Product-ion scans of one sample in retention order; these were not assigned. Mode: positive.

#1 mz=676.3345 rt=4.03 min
>50%	263.150
15-50%	226.168 / 264.154
4-15%	120.102 / 129.122 / 181.114 / 197.141 / 201.122 / 217.147 / 229.119 / 245.139 / 326.182 / 376.176 / 389.223

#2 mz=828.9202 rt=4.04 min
>50%	341.189
15-50%	226.133 / 244.142 / 342.193 / 434.208
4-15%	115.107 / 209.107 / 245.143 / 323.181 / 395.232 / 406.214 / 526.270 / 531.258 / 673.338

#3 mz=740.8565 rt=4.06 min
>50%	263.151
15-50%	217.149 / 226.168 / 233.110 / 245.140
4-15%	166.103 / 167.099 / 185.107 / 261.103 / 264.156 / 326.183 / 389.227 / 633.337 / 714.379

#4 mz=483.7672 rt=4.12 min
>50%	169.150 / 197.143 / 263.150 / 296.208
15-50%	264.151 / 292.140 / 310.149 / 360.200 / 381.220 / 393.254 / 395.270 / 409.214
4-15%	297.210 / 367.279

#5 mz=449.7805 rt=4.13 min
>50%	430.261
15-50%	169.125 / 197.117 / 214.144 / 413.235 / 431.263
4-15%	112.108 / 155.099 / 183.165 / 217.148 / 231.182 / 311.191 / 414.242 / 441.228

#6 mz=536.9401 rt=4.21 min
>50%	263.150
15-50%	120.102 / 129.122 / 169.151 / 217.147 / 226.168 / 240.146 / 245.141 / 306.229 / 389.202
4-15%	197.142 / 264.156 / 326.179 / 371.201

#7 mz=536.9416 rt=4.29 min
>50%	217.148 / 263.151
15-50%	120.102 / 129.123 / 136.095 / 169.150 / 226.169 / 240.147 / 245.142 / 264.152 / 326.181
4-15%	197.144 / 241.135 / 389.208

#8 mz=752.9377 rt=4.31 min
>50%	263.150 / 360.199
15-50%	361.202
4-15%	195.128 / 211.160 / 264.153 / 308.205
<4%	183.165 / 638.350

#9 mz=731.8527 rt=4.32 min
>50%	263.150
15-50%	217.147 / 226.168 / 381.223 / 409.215
4-15%	169.151 / 197.142 / 245.131 / 264.154 / 292.138 / 310.152 / 340.141 / 360.197 / 410.218

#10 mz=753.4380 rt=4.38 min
>50%	263.151 / 360.199
15-50%	361.202
4-15%	211.159 / 264.153
<4%	308.205 / 638.353

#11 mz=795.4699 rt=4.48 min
>50%	183.164 / 209.105 / 211.158 / 231.182 / 280.177 / 326.179
15-50%	199.121 / 227.114 / 308.169 / 393.251 / 421.248 / 439.259 / 441.308 / 478.266

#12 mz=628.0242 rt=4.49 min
>50%	136.094 / 181.111 / 292.138
15-50%	169.149 / 183.163 / 197.142 / 231.181 / 258.110 / 275.112 / 293.139 / 421.177
4-15%	199.125 / 308.170 / 310.223

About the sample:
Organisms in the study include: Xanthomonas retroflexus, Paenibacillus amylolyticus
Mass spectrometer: microTOF LC
Extract: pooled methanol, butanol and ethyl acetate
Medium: 50% tryptic soy agar
Time: 24 h
Title: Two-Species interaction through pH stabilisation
